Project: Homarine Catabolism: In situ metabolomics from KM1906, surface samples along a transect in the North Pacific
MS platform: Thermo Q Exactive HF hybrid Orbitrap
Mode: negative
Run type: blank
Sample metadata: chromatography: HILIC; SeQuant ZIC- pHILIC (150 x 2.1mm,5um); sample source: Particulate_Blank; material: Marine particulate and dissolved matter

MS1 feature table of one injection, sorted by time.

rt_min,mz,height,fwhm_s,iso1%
4.93,298.914,6.7e4,43,-
4.93,212.937,4.7e4,5,-
4.93,100.039,4.1e4,19,-
4.96,114.935,2.4e5,18,-
4.96,114.019,5.3e4,13,-
4.96,285.271,4.6e4,19,-
4.98,180.090,1.9e5,34,-
4.98,220.998,8.1e4,31,-
4.98,195.905,5.2e4,20,-
4.98,227.057,5.1e4,10,-
4.99,227.283,8.3e4,21,-
5.01,135.097,1.4e5,31,-
5.02,137.986,3.9e4,6,-
5.04,201.113,7.1e4,150,-
5.04,337.331,6.9e4,61,-
5.04,180.957,5.7e4,25,-
5.04,129.055,4.5e4,13,-
5.06,145.051,2.1e5,6,-
5.06,105.045,1.0e5,11,-
5.06,111.055,8.5e4,11,-
5.06,171.066,8.0e4,17,-
5.06,157.051,6.8e4,5,-
5.06,181.096,6.5e4,27,-
5.06,163.062,6.3e4,16,-
5.06,184.937,6.2e4,53,-
5.07,269.249,8.2e4,139,-
5.07,157.086,5.2e4,13,-
5.07,165.019,5.2e4,16,-
5.07,94.962,4.4e4,73,-
5.09,135.970,1.5e5,136,-
5.09,136.051,7.7e4,21,-
5.09,118.040,4.4e4,10,-
5.10,65.013,1.2e5,15,-
5.10,215.092,7.8e4,50,-
5.12,474.286,7.1e4,198,-
5.12,143.070,5.1e4,13,-
5.13,301.160,6.0e4,19,-
5.13,63.961,4.9e4,7,-
5.15,88.039,5.9e4,39,-
5.16,82.029,1.2e5,18,-
5.16,61.036,5.6e4,25,-
5.16,99.019,5.5e4,24,-
5.18,87.044,3.1e5,82,-
5.18,91.029,2.4e5,7,-
5.18,132.056,2.0e5,10,-
5.18,82.040,1.9e5,7,-
5.18,65.997,1.7e5,11,-
5.18,92.024,1.4e5,17,-
5.18,68.013,1.2e5,14,-
5.18,86.024,1.2e5,25,-
5.18,81.045,1.0e5,19,-
5.18,124.051,5.7e4,8,-
5.18,125.035,5.6e4,11,-
5.18,283.630,5.4e4,76,-
5.18,135.035,4.9e4,51,-
5.18,137.986,4.5e4,5,-
5.19,134.035,8.8e4,26,-
5.19,292.192,8.2e4,23,-
5.19,149.076,6.1e4,16,-
5.19,71.013,5.4e4,17,-
5.19,117.055,4.6e4,19,-
5.19,108.056,4.6e4,8,-
5.19,94.996,4.0e4,13,-
5.21,358.880,5.0e4,14,-
5.21,138.940,4.5e4,19,-
5.22,114.935,1.9e5,4,-
5.22,120.056,1.5e5,10,-
5.22,121.051,1.0e5,14,-
5.22,148.051,9.5e4,14,-
5.22,111.055,8.0e4,6,-
5.22,227.281,7.8e4,28,-
5.22,130.040,7.4e4,25,-
5.22,133.051,5.9e4,6,-
5.22,159.066,5.5e4,25,-
5.22,122.071,5.1e4,6,-
5.22,236.953,4.3e4,4,-
5.22,122.035,3.8e4,6,-
5.26,414.876,5.5e4,17,-
5.27,411.090,8.2e4,55,-
5.27,146.024,5.8e4,19,-
5.30,61.017,1.8e5,14,-
5.30,212.018,8.6e4,9,-
5.30,212.240,7.0e4,14,-
5.30,88.003,4.7e4,7,-
5.32,211.912,1.9e5,7,-
5.32,134.972,7.7e4,11,-
5.32,117.928,5.1e4,15,-
5.32,248.766,4.2e4,21,-
5.33,172.121,7.8e4,36,-
5.33,257.925,6.1e4,23,-
5.33,63.991,5.5e4,17,-
5.33,185.154,3.9e4,11,-
5.36,128.034,6.0e4,12,-
5.39,122.966,4.7e4,45,-
5.42,114.935,2.1e5,7,-
5.42,103.039,6.3e4,57,-
5.42,93.019,3.9e4,5,-
5.45,61.017,2.8e5,14,-
5.45,78.966,2.2e5,255,-
5.45,79.956,7.9e4,56,-
5.45,94.931,6.4e4,25,-
5.45,215.083,4.6e4,9,-
5.45,346.924,4.1e4,6,-
5.47,212.236,1.2e5,18,-
5.50,96.984,2.2e5,252,-
5.50,95.028,4.6e4,28,-
5.51,95.983,1.6e5,30,-
5.51,116.933,1.3e5,84,-
5.51,95.068,1.1e5,22,-
5.51,145.051,7.4e4,14,-
5.51,268.946,6.3e4,8,-
5.51,151.039,5.5e4,33,-
5.51,219.044,4.3e4,14,-
5.53,471.943,8.3e4,14,-
5.53,87.008,6.3e4,35,-
5.53,122.071,4.8e4,34,-
5.56,212.240,8.3e4,9,-
5.56,137.986,4.9e4,26,-
5.57,248.080,9.3e4,10,-
5.57,277.145,6.0e4,12,-
5.57,115.003,5.5e4,19,-
5.57,157.086,4.0e4,16,-
5.59,171.102,7.0e4,68,-
5.59,143.070,6.6e4,24,-
5.59,61.036,5.0e4,8,-
5.59,219.175,4.4e4,21,-
5.59,285.271,4.3e4,8,-
5.60,197.049,1.7e5,22,-
5.60,212.017,9.9e4,35,-
5.60,276.932,6.0e4,13,-
5.60,97.998,5.8e4,20,-
5.60,560.875,4.1e4,14,-
5.62,215.083,4.9e4,9,-
5.65,300.979,1.4e5,13,-
5.65,72.992,5.3e4,79,-
5.66,107.035,3.1e5,4,-
5.66,91.029,2.8e5,4,-
5.66,82.040,2.4e5,4,-
5.66,82.029,2.0e5,5,-
5.66,65.013,1.9e5,7,-
5.66,65.997,1.6e5,5,-
5.66,68.013,1.5e5,4,-
5.66,123.055,1.5e5,5,-
5.66,92.024,1.4e5,5,-
5.66,105.045,1.2e5,5,-
5.66,81.045,1.2e5,4,-
5.66,163.061,9.1e4,4,-
5.66,121.051,8.8e4,6,-
5.66,111.019,7.2e4,38,-
5.66,130.040,6.6e4,6,-
5.66,63.961,4.8e4,33,-
5.66,257.239,4.7e4,17,-
5.68,114.935,2.0e5,4,-
5.68,235.133,4.4e4,7,-
5.69,129.055,6.6e4,86,-
5.69,207.012,4.6e4,10,-
5.71,253.217,6.0e4,29,-
5.71,195.905,5.4e4,37,-
5.72,96.969,4.6e4,6,-
5.74,298.914,5.4e4,19,-
5.74,93.044,5.0e4,6,-
5.74,237.042,5.0e4,14,-
5.74,135.035,4.4e4,12,-
5.75,114.935,2.5e5,21,-
5.75,94.996,3.8e4,5,-
5.77,140.062,6.7e4,23,-
5.77,61.036,4.8e4,12,-
5.83,140.985,1.4e5,24,-
5.84,88.039,5.9e4,16,-
5.84,78.973,5.4e4,29,-
5.84,236.124,4.2e4,14,-
5.84,63.991,4.0e4,6,-
5.86,227.281,6.6e4,25,-
5.86,93.017,5.0e4,31,-
5.87,107.043,8.9e4,20,-
5.87,111.055,5.7e4,9,-
5.89,146.024,5.7e4,29,-
5.90,87.008,6.2e4,33,-
5.90,143.070,4.1e4,10,-
5.90,146.097,3.9e4,6,-
5.92,94.931,5.4e4,21,-
5.92,257.925,4.8e4,14,-
5.92,123.510,4.0e4,27,-
5.93,61.017,2.1e5,5,-
5.93,211.912,1.5e5,5,-
5.93,212.937,5.9e4,24,-
5.93,68.024,5.8e4,11,-
5.93,132.983,4.3e4,15,-
5.95,227.277,7.4e4,45,-
5.96,212.016,9.1e4,9,-
5.96,99.019,5.3e4,6,-
5.98,81.045,9.3e4,24,-
5.98,93.019,7.4e4,17,-
5.98,88.003,4.0e4,14,-
5.98,61.004,3.9e4,5,-
5.99,148.112,7.2e4,65,-
5.99,100.039,5.2e4,9,-
5.99,61.036,4.7e4,6,-
5.99,227.057,3.9e4,8,-
6.03,88.039,6.1e4,9,-
6.03,283.630,4.7e4,13,-
6.03,158.016,4.4e4,7,-
6.04,212.239,6.2e4,4,-
6.06,198.954,1.0e5,6,-
6.07,109.040,3.2e5,5,-
6.07,91.029,2.2e5,4,-
6.07,212.872,1.1e5,22,-
6.07,110.035,9.8e4,17,-
6.07,150.066,9.5e4,27,-
6.07,138.066,6.4e4,21,-
6.07,173.082,4.8e4,16,-
6.07,257.239,4.6e4,6,-
6.09,124.051,6.0e4,22,-
6.09,82.960,3.9e4,10,-
6.10,141.000,2.0e5,98,-
6.10,164.035,7.4e4,7,-
6.10,111.019,6.5e4,8,-
6.10,293.891,5.0e4,28,-
6.10,215.083,4.8e4,13,-
6.10,94.029,4.1e4,12,-
6.12,235.121,2.6e5,438,-
6.12,114.935,1.9e5,6,-
6.12,134.972,7.0e4,57,-
6.12,257.925,5.1e4,16,-
6.13,115.003,7.2e4,43,-
6.13,78.973,5.6e4,17,-
6.15,120.056,2.4e5,6,-
6.15,121.051,2.2e5,9,-
6.15,145.051,1.8e5,4,-
6.15,300.979,1.6e5,30,-
6.15,130.040,1.5e5,9,-
6.15,171.067,1.4e5,6,-
6.15,129.091,1.4e5,76,-
6.15,163.062,1.2e5,14,-
6.15,148.051,1.1e5,6,-
6.15,136.051,1.1e5,25,-
6.15,105.045,1.1e5,13,-
6.15,471.943,9.9e4,13,-
6.15,157.051,9.9e4,13,-
6.15,159.066,9.3e4,6,-
6.15,326.188,7.0e4,47,-
6.15,112.998,6.7e4,28,-
6.15,111.055,5.8e4,6,-
6.15,560.876,4.3e4,9,-
6.15,158.126,4.2e4,7,-
6.16,312.172,5.7e4,91,-
6.16,143.070,4.6e4,10,-
6.18,135.035,6.1e4,18,-
6.18,94.997,4.3e4,46,-
6.19,391.909,4.3e4,9,-
6.21,61.017,2.5e5,6,-
6.21,206.046,3.9e4,18,-
6.24,107.035,2.6e5,6,-
6.24,95.024,6.9e4,12,-
6.24,163.061,4.7e4,5,-
6.27,184.937,8.4e4,64,-
6.27,265.157,6.5e4,101,-
6.29,82.040,2.5e5,6,-
6.29,286.912,1.8e5,64,-
6.29,211.912,1.5e5,20,-
6.29,134.035,9.3e4,9,-
6.29,94.931,7.1e4,23,-
6.29,117.928,5.7e4,23,-
6.29,137.986,5.3e4,9,-
6.30,61.017,2.3e5,6,-
6.30,210.931,1.6e5,103,-
6.30,212.240,9.3e4,10,-
6.30,283.630,4.3e4,19,-
6.32,117.018,6.4e4,55,-
6.32,157.086,6.1e4,33,-
6.32,71.013,5.7e4,39,-
6.33,215.083,4.2e4,11,-
6.35,94.962,4.4e4,18,-
6.36,370.869,7.1e4,21,-
6.36,79.956,5.9e4,19,-
6.36,61.036,5.3e4,15,-
6.36,151.039,3.9e4,11,-
6.38,238.128,9.6e4,129,-
6.38,63.961,5.3e4,38,-
6.38,215.092,4.7e4,9,-
6.40,311.902,8.3e4,37,-
6.40,122.966,8.1e4,22,-
6.40,117.055,5.6e4,16,-
6.40,173.082,3.8e4,8,-
6.41,101.023,1.2e5,86,-
6.43,560.876,5.2e4,8,-
6.43,61.037,4.4e4,20,-
6.43,158.126,4.0e4,16,-
6.46,310.902,2.5e5,69,-
6.46,163.062,6.0e4,6,-
6.46,136.936,6.0e4,21,-
6.46,105.045,5.9e4,7,-
6.46,143.070,4.4e4,11,-
6.47,107.035,2.5e5,9,-
6.47,130.040,9.6e4,6,-
6.47,118.040,7.7e4,16,-
6.47,257.925,3.9e4,9,-
6.47,358.880,3.8e4,10,-
6.49,91.021,2.3e5,27,-
6.49,91.029,2.1e5,10,-
6.49,82.029,1.6e5,5,-
6.49,288.909,9.0e4,64,-
6.49,110.035,6.8e4,16,-
6.49,159.066,4.7e4,5,-
6.50,268.071,4.5e4,7,-
6.50,95.984,4.4e4,7,-
6.50,123.512,4.2e4,19,-
6.52,115.039,1.3e5,79,-
6.52,212.235,1.3e5,23,-
6.52,95.028,5.7e4,17,-
6.52,227.057,5.7e4,25,-
6.53,293.891,5.0e4,11,-
6.57,364.889,4.2e4,8,-
6.58,114.935,1.7e5,7,-
6.58,227.275,8.4e4,47,-
6.60,212.017,1.1e5,76,-
6.60,93.017,7.9e4,19,-
6.60,209.934,5.4e4,6,-
6.60,148.051,4.3e4,5,-
6.63,171.102,5.6e4,41,-
6.64,126.997,1.2e5,4,-
6.64,116.949,5.6e4,18,-
6.66,88.039,4.4e4,18,-
6.67,234.921,8.7e4,62,-
6.69,135.035,6.1e4,36,-
6.69,63.961,5.1e4,13,-
6.70,215.092,6.0e4,27,-
6.72,136.957,5.0e4,11,-
6.73,146.024,8.2e4,55,-
6.73,157.011,8.0e4,92,-
6.73,283.630,4.2e4,33,-
6.73,117.928,4.1e4,5,-
6.73,125.899,4.0e4,5,-
6.75,212.131,1.0e5,36,-
6.75,117.018,7.5e4,173,-
6.75,269.249,6.2e4,20,-
6.75,91.980,4.0e4,9,-
6.76,61.017,2.8e5,7,-
6.76,211.912,1.7e5,5,-
6.76,212.235,1.2e5,7,-
6.76,265.148,7.9e4,74,-
6.76,71.013,5.7e4,36,-
6.76,63.991,3.9e4,25,-
6.80,82.040,2.6e5,4,-
6.80,91.029,2.3e5,10,-
6.80,68.013,1.9e5,5,-
6.80,82.029,1.8e5,4,-
6.80,65.997,1.7e5,4,-
6.80,65.013,1.6e5,9,-
6.80,92.024,1.5e5,8,-
6.80,110.035,1.3e5,9,-
6.80,134.035,1.3e5,8,-
6.80,136.051,1.2e5,9,-
6.80,114.018,9.0e4,9,-
6.80,227.277,8.5e4,53,-
6.80,95.024,8.0e4,8,-
6.80,96.008,7.5e4,49,-
6.80,133.051,7.2e4,23,-
6.80,113.034,4.9e4,6,-
6.80,111.019,4.3e4,13,-
6.81,137.986,6.0e4,53,-
6.81,283.637,5.9e4,139,-
6.83,112.998,7.0e4,35,-
6.83,227.057,6.0e4,28,-
6.83,100.039,5.1e4,28,-
6.84,80.011,8.7e4,48,-
6.84,72.992,8.4e4,24,-
6.86,95.975,1.8e5,117,-
6.87,61.017,2.3e5,7,-
6.87,212.240,1.0e5,23,-
6.87,94.931,7.8e4,27,-
6.87,265.158,5.3e4,8,-
6.87,94.962,5.0e4,45,-
6.87,151.039,4.3e4,8,-
6.89,100.984,1.8e5,168,-
6.90,132.056,3.1e5,4,-
6.90,471.943,1.5e5,36,-
6.90,123.055,1.5e5,14,-
6.90,560.876,1.2e5,9,-
6.90,163.061,1.1e5,9,-
6.90,81.045,1.0e5,16,-
6.90,157.051,8.7e4,14,-
6.90,111.055,6.9e4,15,-
6.90,99.019,6.8e4,11,-
6.90,138.066,6.7e4,13,-
6.90,241.217,5.1e4,25,-
6.92,61.017,3.0e5,7,-
6.92,211.912,1.9e5,17,-
6.92,107.024,9.0e4,21,-
6.92,188.092,8.0e4,111,-
6.92,95.028,5.0e4,5,-
6.93,134.972,4.9e4,50,-
6.95,239.140,1.5e5,159,-
6.95,378.941,1.1e5,27,-
6.95,337.331,4.5e4,8,-
6.96,145.051,2.5e5,4,-
6.96,120.056,1.8e5,5,-
6.96,171.067,1.5e5,5,-
6.96,105.045,1.3e5,4,-
6.96,148.051,1.3e5,15,-
